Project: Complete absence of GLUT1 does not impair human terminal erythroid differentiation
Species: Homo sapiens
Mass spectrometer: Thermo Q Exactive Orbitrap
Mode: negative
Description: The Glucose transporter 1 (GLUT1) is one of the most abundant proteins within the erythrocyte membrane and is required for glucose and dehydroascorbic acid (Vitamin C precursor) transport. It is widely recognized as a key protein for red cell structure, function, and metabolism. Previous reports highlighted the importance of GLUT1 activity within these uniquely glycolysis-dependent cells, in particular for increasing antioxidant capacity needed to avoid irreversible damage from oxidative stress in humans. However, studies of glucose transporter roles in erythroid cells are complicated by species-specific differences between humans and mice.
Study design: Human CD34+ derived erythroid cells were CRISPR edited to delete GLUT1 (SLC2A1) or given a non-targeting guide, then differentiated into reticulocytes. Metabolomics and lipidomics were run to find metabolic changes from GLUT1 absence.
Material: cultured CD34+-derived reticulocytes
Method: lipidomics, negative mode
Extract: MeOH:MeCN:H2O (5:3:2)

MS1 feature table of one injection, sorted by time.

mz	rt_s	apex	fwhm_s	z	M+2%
217.1078	272	3.3e4	76	-	-
153.0217	272	3.1e4	62	-	-
331.1765	272	2.6e4	65	-	-
245.1394	272	2.4e4	66	-	-
385.1872	272	2.4e4	33	-	-
259.1552	272	2.4e4	70	-	-
341.2333	272	2.2e4	52	-	-
231.1236	272	2.0e4	21	-	-
195.1385	272	1.7e4	12	-	-
615.2978	272	1.6e4	14	-	-
223.1448	272	1.5e4	5	-	-
403.1979	272	2.6e4	58	-	-
362.0449	272	2.5e4	27	-	-
309.1743	272	2.4e4	64	-	-
213.9634	272	1.9e4	12	-	-
369.1923	272	1.6e4	12	-	-
1160.1676	272	1.6e4	7	-	-
195.1021	272	1.6e4	6	-	-
239.2015	272	1.6e4	7	-	-
473.2392	272	1.6e4	5	-	-
165.0582	273	3.3e4	69	-	-
312.1725	273	3.0e4	66	-	-
271.1917	273	2.5e4	59	-	-
299.2231	273	2.1e4	20	-	-
355.1767	273	1.8e4	32	-	-
816.5775	273	1.5e4	2	-	-
389.2186	273	1.4e4	4	-	-
297.1532	273	6.7e4	65	-	-
401.2183	273	2.6e4	44	-	-
197.9295	273	1.8e4	6	-	-
265.1482	274	1.2e5	68	-	-
289.1294	274	2.6e4	56	-	-
415.2342	274	2.4e4	64	-	-
415.1980	274	2.1e4	53	-	-
320.9972	274	1.9e4	11	-	-
302.1480	274	1.7e4	24	-	-
173.8305	274	1.5e4	5	-	-
438.1771	274	5.6e4	64	-	-
255.1602	274	2.1e4	52	-	-
453.1690	275	8.3e4	71	-	-
375.2018	275	1.8e4	10	-	-
201.1491	275	1.4e4	5	-	-
403.0004	275	2.6e4	46	-	-
285.0983	275	1.8e4	5	-	-
357.2284	275	1.7e4	8	-	-
299.0267	275	1.7e4	3	-	-
431.0520	275	1.4e4	4	-	-
285.1346	275	2.6e4	63	-	-
453.3953	275	1.7e4	5	-	-
297.1710	275	1.5e4	5	-	-
353.1999	275	1.5e4	3	-	-
815.1789	275	1.4e4	6	-	-
267.1239	276	1.9e4	17	-	-
642.5758	276	1.7e4	6	-	-
447.1346	276	3.5e4	66	-	-
227.9895	276	1.8e4	13	-	-
399.2392	276	1.6e4	6	-	-
317.1244	277	2.2e4	45	-	-
193.0862	277	1.4e4	3	-	-
205.0901	277	2.9e4	65	-	-
313.2387	277	2.7e4	62	-	-
214.1526	277	1.5e4	6	-	-
289.9995	277	1.4e4	6	-	-
127.8723	277	1.4e4	9	-	-
172.0971	278	1.9e4	7	-	-
295.2279	278	1.6e4	3	-	-
455.2028	278	3.0e4	56	-	-
335.0260	278	2.5e4	49	-	-
401.0732	278	1.6e4	5	-	-
317.0588	278	1.5e4	6	-	-
170.1178	278	1.4e4	7	-	-
245.9836	279	1.8e4	15	-	-
223.9843	279	1.6e4	16	-	-
437.2085	279	5.8e4	73	-	-
454.1722	279	2.3e4	60	-	-
341.1610	279	1.8e4	28	-	-
485.0036	280	2.7e4	32	-	-
343.1403	280	2.5e4	56	-	-
443.2284	280	1.4e4	5	-	-
285.1710	280	2.1e4	42	-	-
340.2034	280	1.8e4	2	-	-
337.0229	280	1.7e4	18	-	-
445.2087	280	1.5e4	6	-	-
317.1971	280	1.5e4	6	-	-
381.3741	280	1.5e4	7	-	-
490.2528	280	1.4e4	3	-	-
288.0309	281	1.6e5	89	1	-
145.8643	281	3.3e4	5	-	-
719.3443	281	3.0e4	58	-	-
301.1661	281	2.5e4	68	-	-
310.0037	281	2.2e4	44	-	-
271.1554	281	2.0e4	43	-	-
141.0910	281	1.3e4	5	-	-
1098.2030	281	1.3e4	4	-	-
161.9127	281	8.1e4	72	-	-
287.1503	281	2.6e4	45	-	-
357.1561	281	2.5e4	47	-	-
1157.1699	281	2.2e4	18	-	-
375.1665	281	2.0e4	30	-	-
303.1450	281	1.7e4	17	-	-
